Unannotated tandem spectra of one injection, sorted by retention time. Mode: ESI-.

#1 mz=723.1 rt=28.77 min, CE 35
676.7 100 / 609.1 10

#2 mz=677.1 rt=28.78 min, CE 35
610.2 9 / 609.1 100

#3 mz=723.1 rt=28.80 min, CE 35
676.7 100 / 676.1 6 / 609.0 9

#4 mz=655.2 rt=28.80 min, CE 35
635.1 6 / 634.0 34 / 633.0 100 / 608.3 4 / 596.0 4 / 593.1 3 / 435.1 4

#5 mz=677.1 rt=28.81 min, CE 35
610.1 9 / 609.1 100

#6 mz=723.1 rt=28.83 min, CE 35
676.8 100 / 609.0 7

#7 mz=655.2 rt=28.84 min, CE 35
635.1 10 / 634.2 26 / 633.0 100 / 610.1 6 / 607.8 4 / 596.1 6 / 595.3 4 / 587.0 5 / 565.9 6 / 564.0 4

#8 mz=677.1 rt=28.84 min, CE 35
610.0 9 / 609.0 100

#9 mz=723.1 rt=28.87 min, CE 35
676.7 100 / 676.1 10 / 609.1 7

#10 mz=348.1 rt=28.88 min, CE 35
305.1 6 / 304.0 100 / 290.9 26 / 208.0 4 / 207.0 94

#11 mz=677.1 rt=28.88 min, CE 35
610.1 12 / 609.1 100

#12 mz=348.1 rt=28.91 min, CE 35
305.0 4 / 304.0 100 / 291.0 26 / 208.1 3 / 206.9 99

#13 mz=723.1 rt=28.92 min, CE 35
676.8 100 / 609.2 4

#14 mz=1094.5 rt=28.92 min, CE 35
1048.3 100

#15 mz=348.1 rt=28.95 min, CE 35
305.1 5 / 304.0 94 / 291.0 25 / 208.1 3 / 206.9 100

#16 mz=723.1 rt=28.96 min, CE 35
676.7 100 / 654.8 4 / 609.1 3

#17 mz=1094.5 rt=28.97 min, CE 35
1048.4 100 / 1047.6 11 / 1046.5 4

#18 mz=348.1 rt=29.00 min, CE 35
305.0 4 / 304.0 100 / 290.9 26 / 208.1 4 / 207.0 93

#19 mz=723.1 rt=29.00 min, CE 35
679.0 3 / 676.8 100 / 676.2 26 / 654.0 6 / 653.0 7 / 609.2 6

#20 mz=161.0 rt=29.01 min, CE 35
160.9 100 / 142.9 4 / 131.5 10 / 124.9 61 / 115.9 7 / 114.9 4 / 112.9 10 / 100.9 7 / 92.8 8 / 89.0 9

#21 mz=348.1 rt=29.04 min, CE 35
305.2 7 / 304.0 99 / 290.9 28 / 208.0 5 / 207.0 100

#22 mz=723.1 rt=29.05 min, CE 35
705.3 4 / 679.1 3 / 677.8 4 / 676.7 100 / 674.6 4 / 654.0 7 / 653.0 8 / 593.1 3 / 575.1 5

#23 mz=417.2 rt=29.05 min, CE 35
349.9 12 / 348.9 75 / 347.9 69 / 306.0 6 / 305.0 19 / 304.1 100 / 274.8 20 / 209.1 5 / 208.0 15 / 207.0 92

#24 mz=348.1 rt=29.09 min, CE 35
305.0 5 / 304.0 100 / 290.8 24 / 207.9 5 / 207.0 90

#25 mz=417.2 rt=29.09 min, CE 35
372.9 5 / 349.9 10 / 348.8 67 / 347.7 63 / 305.0 20 / 304.1 89 / 274.9 15 / 208.9 4 / 207.9 8 / 206.9 100

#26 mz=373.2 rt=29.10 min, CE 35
329.0 45 / 328.4 43 / 326.9 47 / 313.1 31 / 305.0 100 / 288.9 74 / 235.9 39 / 178.9 90 / 161.0 28 / 143.0 33

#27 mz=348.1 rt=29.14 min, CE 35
305.0 5 / 304.0 100 / 291.0 24 / 208.0 4 / 207.0 95

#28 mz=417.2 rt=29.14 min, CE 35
373.0 6 / 349.8 10 / 348.8 67 / 347.8 65 / 306.0 7 / 305.0 19 / 304.1 89 / 275.0 12 / 208.0 12 / 207.0 100

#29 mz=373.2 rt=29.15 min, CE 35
329.8 23 / 328.8 29 / 328.0 28 / 326.8 54 / 313.1 23 / 304.9 61 / 288.8 77 / 235.9 31 / 179.0 100 / 161.0 28

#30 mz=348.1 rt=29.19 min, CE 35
305.0 8 / 304.0 100 / 290.9 27 / 208.1 4 / 207.0 99
